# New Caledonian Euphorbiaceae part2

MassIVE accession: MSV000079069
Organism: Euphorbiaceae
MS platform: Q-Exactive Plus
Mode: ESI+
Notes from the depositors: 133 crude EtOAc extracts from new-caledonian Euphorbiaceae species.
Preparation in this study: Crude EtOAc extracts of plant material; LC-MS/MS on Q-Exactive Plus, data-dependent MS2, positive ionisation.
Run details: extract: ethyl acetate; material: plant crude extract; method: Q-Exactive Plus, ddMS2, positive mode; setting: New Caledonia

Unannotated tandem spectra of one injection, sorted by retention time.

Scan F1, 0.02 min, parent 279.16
m/z	relative abundance
57.071	65
104.950	45
149.023	999

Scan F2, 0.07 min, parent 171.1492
m/z	relative abundance
60.890	50
72.045	562
83.086	108
89.071	999
171.149	679

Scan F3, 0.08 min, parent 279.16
m/z	relative abundance
57.070	44
71.086	42
149.023	999
219.058	43

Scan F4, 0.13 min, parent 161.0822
m/z	relative abundance
54.035	116
58.043	57
68.050	478
79.030	117
93.045	667
95.061	307
96.045	269
119.061	260
120.056	888
121.064	151
134.071	259
161.083	999

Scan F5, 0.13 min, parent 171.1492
m/z	relative abundance
55.055	56
72.045	899
83.086	95
89.071	999
171.149	941

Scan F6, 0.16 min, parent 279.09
m/z	relative abundance
149.023	999
212.107	65
240.257	66
279.094	302

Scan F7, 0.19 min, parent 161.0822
m/z	relative abundance
54.035	78
68.050	315
69.045	57
79.030	102
92.050	76
93.045	789
95.061	99
96.045	281
108.056	58
119.061	123
120.056	869
121.064	254
134.071	208
161.082	999

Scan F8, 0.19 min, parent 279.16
m/z	relative abundance
52.495	39
53.213	34
56.121	35
59.402	33
60.303	41
65.382	157
65.386	82
74.826	39
75.892	36
91.505	40
149.023	999
176.336	46
231.576	36

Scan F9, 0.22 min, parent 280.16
m/z	relative abundance
88.020	49
149.024	999
173.076	65

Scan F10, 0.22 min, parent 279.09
m/z	relative abundance
64.087	672
84.924	43
146.046	41
149.023	999
164.201	44
233.959	45
244.863	55
254.774	50

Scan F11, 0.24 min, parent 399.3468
m/z	relative abundance
53.066	174
57.071	276
69.994	185
71.086	999
85.102	356
101.060	420
111.044	745
129.055	380
313.235	206

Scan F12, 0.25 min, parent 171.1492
m/z	relative abundance
65.795	267
68.534	54
71.533	56
72.045	685
89.071	999
93.639	56
99.566	61
145.488	56
171.149	650

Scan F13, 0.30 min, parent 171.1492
m/z	relative abundance
72.045	789
83.086	220
85.017	54
89.071	999
171.149	744

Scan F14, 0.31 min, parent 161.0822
m/z	relative abundance
54.034	96
68.050	330
81.045	63
93.045	653
95.061	69
96.045	275
105.071	67
108.056	93
119.061	314
120.056	834
121.064	299
134.072	127
139.098	69
161.083	999

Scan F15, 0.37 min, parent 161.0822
m/z	relative abundance
54.034	59
67.030	63
68.050	305
79.029	69
93.045	662
95.061	113
96.045	233
105.070	76
111.055	62
119.061	126
120.056	982
121.064	140
134.071	141
161.082	999

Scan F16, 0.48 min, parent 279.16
m/z	relative abundance
51.976	46
149.023	999
238.991	60

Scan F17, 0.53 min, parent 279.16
m/z	relative abundance
63.936	46
64.091	509
64.094	123
71.086	89
128.099	51
149.023	999
162.127	51

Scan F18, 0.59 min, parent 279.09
m/z	relative abundance
71.086	93
73.095	43
149.023	999
156.045	45
174.130	42
187.804	38
219.057	61
279.093	284

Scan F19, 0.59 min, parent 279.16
m/z	relative abundance
57.071	55
71.086	52
93.880	44
149.024	999

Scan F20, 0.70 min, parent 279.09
m/z	relative abundance
57.071	54
71.086	53
92.109	46
149.024	999
279.093	329

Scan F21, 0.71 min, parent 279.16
m/z	relative abundance
65.388	176
66.629	41
92.690	36
98.251	37
149.023	999
150.025	39
183.556	40
189.303	36
208.632	37

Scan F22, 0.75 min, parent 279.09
m/z	relative abundance
89.874	50
139.887	52
149.023	999
219.056	80
279.094	308

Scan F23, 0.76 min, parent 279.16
m/z	relative abundance
65.029	327
77.061	49
149.023	999
179.840	45
219.056	47

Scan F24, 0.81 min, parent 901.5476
m/z	relative abundance
69.070	45
499.212	253
517.223	261
518.228	66
527.208	49
529.223	244
535.234	60
545.218	999
546.221	171
555.202	73
563.228	44
573.213	266
574.215	47
605.239	129

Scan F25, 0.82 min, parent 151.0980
m/z	relative abundance
67.030	65
68.050	105
69.045	183
82.066	38
83.061	82
84.056	54
97.077	33
109.077	140
110.072	419
110.084	82
111.079	986
124.087	143
134.071	99
151.098	999

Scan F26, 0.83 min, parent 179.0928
m/z	relative abundance
56.014	889
68.050	78
95.061	304
97.040	477
97.076	67
110.072	147
112.087	58
120.056	60
136.087	227
137.082	999
138.102	132
161.082	65
162.102	91
179.093	239

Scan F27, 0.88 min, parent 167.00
m/z	relative abundance
61.011	282
78.014	189
79.022	473
90.948	109
114.986	121
115.964	118
116.909	130
134.920	713
139.000	190
141.016	162
142.967	571
143.967	165
152.930	181
157.011	999

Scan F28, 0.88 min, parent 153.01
m/z	relative abundance
61.011	158
63.007	145
70.942	105
71.930	150
72.938	148
79.022	408
101.014	411
109.011	624
111.969	270
114.003	127
123.008	999
130.967	161
141.016	162
148.977	155

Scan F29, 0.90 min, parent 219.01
m/z	relative abundance
61.011	273
134.956	489
150.951	377
152.967	194
157.011	621
158.014	136
159.007	999
168.962	80
174.951	95
178.946	131
192.962	582
196.957	72
201.000	88
219.010	131

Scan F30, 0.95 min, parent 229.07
m/z	relative abundance
61.011	977
144.947	67
150.951	999
168.962	397
180.944	110
198.916	70
216.929	60
229.068	223

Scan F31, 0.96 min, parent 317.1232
m/z	relative abundance
61.011	47
69.034	68
79.022	56
85.029	833
91.055	65
97.029	204
109.029	46
109.065	61
117.855	44
119.049	303
127.039	81
137.060	637
141.076	42
155.070	999

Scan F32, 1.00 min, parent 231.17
m/z	relative abundance
55.055	52
83.050	28
85.980	49
96.081	24
101.060	37
114.092	999
115.095	36
131.118	192
213.160	126
214.144	53

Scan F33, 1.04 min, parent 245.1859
m/z	relative abundance
69.070	46
96.081	78
114.092	999
115.075	36
132.102	219
134.920	45
166.995	77
167.954	123
185.006	57
185.964	178
227.175	122
228.159	544
229.163	32
245.186	145

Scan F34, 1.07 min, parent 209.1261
m/z	relative abundance
61.011	25
71.930	19
79.022	44
90.948	22
134.920	90
167.918	27
167.954	115
184.969	66
185.928	262
185.963	135
186.929	40
203.938	664
204.969	19
209.126	999

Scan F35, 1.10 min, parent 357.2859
m/z	relative abundance
61.011	39
96.081	141
113.107	56
114.092	875
131.118	258
209.165	194
226.191	95
227.175	999
228.179	61
244.202	538
322.249	105
339.275	119
340.259	301
357.286	434

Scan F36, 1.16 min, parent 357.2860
m/z	relative abundance
61.011	58
96.081	174
113.108	54
114.092	999
115.095	23
131.118	354
209.165	212
226.192	85
227.175	941
244.202	687
322.250	109
339.275	132
340.259	298
357.286	485

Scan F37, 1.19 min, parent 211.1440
m/z	relative abundance
69.070	195
96.081	182
98.060	277
110.060	291
114.092	176
148.112	209
152.106	53
166.123	854
167.126	45
176.107	384
187.916	274
188.925	56
194.117	999
205.928	213

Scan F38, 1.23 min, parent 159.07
m/z	relative abundance
55.935	810
57.034	291
72.938	153
88.969	132
90.948	175
97.008	141
106.992	471
107.951	149
114.972	127
125.003	378
128.951	999
135.945	502
146.961	258
153.956	149

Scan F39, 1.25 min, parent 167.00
m/z	relative abundance
61.011	231
78.014	62
79.022	223
88.953	83
90.948	88
116.909	88
134.920	468
139.000	188
141.016	158
142.967	356
143.967	105
149.023	84
152.930	125
157.011	999

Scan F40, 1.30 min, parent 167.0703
m/z	relative abundance
61.011	144
79.022	128
88.953	42
90.948	48
116.910	59
123.044	81
134.920	285
139.000	104
141.016	102
142.967	129
143.967	52
152.930	76
157.011	604
167.070	999

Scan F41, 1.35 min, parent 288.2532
m/z	relative abundance
62.061	150
69.070	87
85.065	41
102.092	999
123.117	32
128.107	28
184.169	37
202.180	225
288.253	400

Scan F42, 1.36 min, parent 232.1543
m/z	relative abundance
55.055	54
69.071	31
83.050	30
96.081	48
97.065	23
101.060	60
114.092	999
115.076	30
115.095	32
132.102	170
214.144	260
215.147	25

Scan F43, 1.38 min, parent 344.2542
m/z	relative abundance
55.055	24
89.060	46
96.081	60
114.092	999
131.118	192
195.150	25
214.144	37
227.175	335
228.159	121
244.202	108
326.243	156
327.226	124

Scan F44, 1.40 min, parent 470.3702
m/z	relative abundance
96.081	216
114.092	999
131.118	205
209.165	425
226.191	208
227.175	916
228.159	125
244.202	437
322.249	346
340.259	392
357.286	515
452.359	182
453.343	262
470.370	446

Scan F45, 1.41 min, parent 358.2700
m/z	relative abundance
96.081	121
113.108	35
114.092	999
131.118	37
132.102	147
209.165	143
227.175	372
228.159	810
229.162	43
245.186	443
322.249	78
340.259	156
341.243	229
358.270	272

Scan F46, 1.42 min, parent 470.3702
m/z	relative abundance
96.081	203
114.092	999
131.118	203
209.165	417
226.191	164
227.175	770
228.179	164
244.202	381
322.249	246
340.258	303
357.286	337
358.289	160
453.346	171
470.370	281

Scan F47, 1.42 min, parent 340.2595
m/z	relative abundance
69.070	144
96.081	823
97.065	42
113.108	342
114.092	913
115.075	45
209.165	999
210.168	63
226.191	129
227.175	513
228.159	91
228.179	28
322.249	294
340.259	639

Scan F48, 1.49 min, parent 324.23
m/z	relative abundance
69.070	55
98.060	161
114.091	571
131.118	195
152.107	905
166.123	252
176.107	329
193.133	160
194.118	999
228.929	327
230.907	70
245.931	223
246.939	203
263.943	97

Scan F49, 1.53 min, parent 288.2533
m/z	relative abundance
62.061	297
64.030	111
69.070	95
84.081	71
85.065	15
102.092	452
123.117	18
128.107	33
146.117	15
148.133	65
184.169	350
188.164	190
202.180	357
288.253	999

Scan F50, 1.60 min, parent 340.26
m/z	relative abundance
65.087	28
69.070	65
96.081	326
113.108	165
114.091	398
150.951	22
209.165	999
210.168	45
226.191	140
227.175	363
322.249	732
322.287	23
323.250	45
340.259	402

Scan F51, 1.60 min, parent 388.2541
m/z	relative abundance
58.060	75
61.011	67
79.022	78
89.060	999
133.086	316
156.117	67
156.880	58
319.309	81

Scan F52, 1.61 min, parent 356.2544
m/z	relative abundance
85.065	117
96.081	71
112.075	23
113.060	101
113.108	32
114.092	999
115.095	22
131.118	101
190.122	49
207.149	25
208.133	200
226.191	27
227.175	140
244.201	57

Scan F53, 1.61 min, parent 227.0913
m/z	relative abundance
55.018	56
73.029	424
114.092	63
123.044	71
139.008	28
140.047	360
142.950	56
155.070	314
167.003	123
181.049	999
181.085	56
182.053	58
203.938	27
209.081	135

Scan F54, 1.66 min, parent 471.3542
m/z	relative abundance
63.932	254
96.081	253
114.092	999
209.165	384
227.175	535
228.159	928
245.186	530
322.249	346
340.259	295
341.242	431
358.269	511
453.343	365
454.330	146
471.353	388

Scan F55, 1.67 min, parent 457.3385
m/z	relative abundance
96.081	113
114.091	999
131.118	122
209.165	91
226.191	47
227.175	421
228.160	162
244.202	161
327.226	82
340.259	120
341.244	48
357.285	81
439.327	143
440.313	75

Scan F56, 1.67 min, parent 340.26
m/z	relative abundance
63.884	133
69.070	142
96.081	800
97.065	38
113.108	299
114.092	816
115.075	40
209.165	999
210.168	32
226.191	117
227.175	453
228.159	88
322.248	308
340.259	607

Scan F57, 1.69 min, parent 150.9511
m/z	relative abundance
61.011	999
63.989	123
67.936	66
72.938	221
90.948	106
102.930	95
105.963	160
107.960	107
120.941	431
123.080	65
128.020	72
135.927	220
138.951	148
150.951	380

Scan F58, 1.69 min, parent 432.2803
m/z	relative abundance
64.033	240
87.044	39
89.060	999
133.086	263
177.112	27

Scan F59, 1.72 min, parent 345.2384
m/z	relative abundance
55.055	36
69.070	36
96.081	65
114.092	999
132.102	157
227.175	79
228.159	541
245.186	148
327.227	208

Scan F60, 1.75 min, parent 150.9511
m/z	relative abundance
61.011	999
67.935	81
72.938	195
90.948	94
102.930	90
105.917	77
105.963	115
109.015	84
120.941	419
123.080	148
128.019	83
135.927	220
138.951	160
150.951	358

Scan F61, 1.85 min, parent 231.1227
m/z	relative abundance
55.055	171
57.034	124
61.011	49
69.034	213
69.070	129
83.086	999
87.044	73
111.081	351
129.055	73
129.091	55
139.075	78
157.086	171
175.096	130
231.123	50

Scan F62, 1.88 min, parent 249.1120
m/z	relative abundance
129.070	218
131.086	403
157.065	198
159.080	867
161.096	259
170.914	167
171.080	213
187.075	631
188.925	334
189.091	273
204.078	473
216.078	107
231.102	262
249.112	999

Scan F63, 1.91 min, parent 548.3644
m/z	relative abundance
89.060	999
125.884	31
133.086	204
375.659	32

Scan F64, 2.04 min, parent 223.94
m/z	relative abundance
55.935	108
61.011	63
62.019	999
71.930	160
72.938	87
90.948	115
118.925	72
134.956	65
137.012	96
155.975	121
165.007	287
165.055	67
177.957	68
178.945	68

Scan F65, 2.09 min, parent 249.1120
m/z	relative abundance
129.070	188
131.085	290
157.065	178
159.081	662
161.096	208
170.914	183
171.080	125
187.075	500
188.925	291
189.091	300
204.078	318
216.078	63
231.102	186
249.112	999

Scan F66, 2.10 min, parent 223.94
m/z	relative abundance
62.019	482
107.049	367
135.044	174
162.031	167
163.039	616
164.043	77
165.007	126
179.034	92
190.026	892
191.030	142
195.065	93
207.029	178
208.037	999
209.040	196

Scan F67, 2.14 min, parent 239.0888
m/z	relative abundance
54.673	19
55.773	18
57.193	20
57.260	19
62.584	19
63.817	234
63.821	124
96.767	56
143.256	23
172.941	22
239.089	999

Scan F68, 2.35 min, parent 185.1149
m/z	relative abundance
69.071	27
103.940	39
107.062	23
114.956	32
116.972	31
117.980	114
122.946	23
125.059	24
134.920	30
157.011	40
185.115	999

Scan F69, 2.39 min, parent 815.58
m/z	relative abundance
63.745	47
63.748	20
815.581	999

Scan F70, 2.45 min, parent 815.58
m/z	relative abundance
59.904	6
69.047	6
230.281	13
247.969	6
248.116	6
249.205	6
328.390	6
456.743	6
815.580	999

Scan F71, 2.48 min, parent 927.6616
m/z	relative abundance
927.661	999

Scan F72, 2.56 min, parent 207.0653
m/z	relative abundance
115.964	9
119.050	7
136.052	10
148.052	11
151.075	145
161.096	7
163.039	10
174.985	32
179.070	115
180.073	7
184.969	167
191.033	29
192.041	65
207.065	999

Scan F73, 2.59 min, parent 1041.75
m/z	relative abundance
1040.285	7
1040.746	866
1041.748	999

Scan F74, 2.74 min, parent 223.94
m/z	relative abundance
55.935	98
61.011	90
62.019	999
71.930	183
72.938	88
90.948	117
93.070	112
118.925	129
136.935	80
137.012	117
155.975	232
165.007	316
165.055	138
177.957	118

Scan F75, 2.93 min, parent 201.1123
m/z	relative abundance
55.055	587
59.050	26
83.050	220
101.060	837
102.063	24
111.044	999
112.048	37
129.055	474
145.101	29
147.065	71
155.107	23
155.975	46
177.956	45
201.112	317

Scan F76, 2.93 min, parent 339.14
m/z	relative abundance
114.092	223
189.054	65
205.086	471
219.064	170
223.020	57
231.065	999
231.086	70
233.081	85
259.133	177
273.113	83
277.144	173
285.111	181
291.122	211
303.123	485

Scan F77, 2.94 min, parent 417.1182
m/z	relative abundance
105.070	53
133.065	83
151.039	46
161.059	248
167.070	199
177.054	50
178.062	50
179.034	767
181.050	61
191.070	75
192.078	157
193.049	46
207.029	999
208.033	54

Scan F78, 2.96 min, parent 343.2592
m/z	relative abundance
69.070	29
98.097	123
113.107	41
114.091	999
132.102	83
211.179	28
227.175	52
228.159	189
245.187	81

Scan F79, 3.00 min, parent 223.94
m/z	relative abundance
55.935	135
62.019	999
71.930	113
72.938	128
90.948	122
93.070	99
118.925	117
121.065	92
134.956	89
137.012	99
155.974	249
165.007	341
165.054	163
177.956	165

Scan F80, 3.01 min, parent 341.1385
m/z	relative abundance
114.091	394
137.060	999
175.075	222
187.075	293
189.090	242
211.075	172
231.080	153
239.070	243
263.106	296
270.088	337
271.096	382
276.076	152
283.096	180
291.101	631

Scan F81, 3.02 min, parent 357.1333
m/z	relative abundance
55.018	108
114.091	194
137.060	999
161.059	107
165.054	215
219.079	100
247.074	259
261.090	278
275.070	85
277.085	90
289.086	267
294.089	97
306.088	90
307.095	304

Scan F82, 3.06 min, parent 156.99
m/z	relative abundance
53.940	56
61.011	56
74.938	177
78.997	177
92.948	53
97.008	330
106.992	843
110.071	34
115.964	554
116.005	50
125.003	999
126.955	78
133.950	42
133.975	103

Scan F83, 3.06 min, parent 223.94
m/z	relative abundance
55.935	105
61.011	69
62.019	999
71.930	153
72.938	91
90.948	92
93.070	81
118.925	89
137.012	82
155.974	244
156.982	76
165.006	248
165.054	158
177.956	173

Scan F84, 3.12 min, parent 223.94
m/z	relative abundance
55.935	141
61.011	95
62.019	999
71.930	173
72.937	91
90.948	122
93.070	129
118.925	109
121.065	110
155.975	267
156.982	96
165.007	295
165.055	145
177.957	138

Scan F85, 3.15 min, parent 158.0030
m/z	relative abundance
55.935	221
74.938	41
78.997	177
90.948	49
97.008	321
106.992	977
107.951	41
115.964	98
117.960	48
125.003	999
128.951	266
135.945	130
146.961	77
153.956	41

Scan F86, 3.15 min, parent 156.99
m/z	relative abundance
53.940	56
61.011	59
72.938	34
74.938	204
78.997	180
92.948	69
97.008	315
106.992	896
113.964	41
115.964	625
116.005	54
125.003	999
126.955	72
133.974	112

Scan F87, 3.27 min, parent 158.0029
m/z	relative abundance
55.935	216
72.938	37
74.938	38
78.998	188
90.948	50
97.008	292
106.992	998
115.964	109
117.960	54
125.003	999
128.951	259
135.945	132
146.961	66
153.956	39

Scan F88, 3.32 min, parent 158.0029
m/z	relative abundance
55.935	207
74.938	47
78.997	196
90.948	44
97.008	320
106.992	967
107.951	40
115.964	114
117.960	55
125.003	999
128.951	237
135.945	121
146.961	66
153.956	41

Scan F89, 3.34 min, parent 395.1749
m/z	relative abundance
64.008	51
64.011	58
96.081	27
98.097	999
114.092	30
182.154	156
311.117	512
312.121	31

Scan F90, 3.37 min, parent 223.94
m/z	relative abundance
55.935	126
62.019	999
65.095	122
71.930	159
72.938	104
90.948	121
93.070	129
118.925	98
121.065	98
150.951	84
155.974	380
165.006	274
165.054	167
177.956	248

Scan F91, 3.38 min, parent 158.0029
m/z	relative abundance
55.935	207
74.938	46
78.997	191
90.948	42
97.008	306
106.992	950
107.951	41
115.964	116
117.959	45
125.003	999
128.951	261
135.945	122
146.961	77
153.956	42
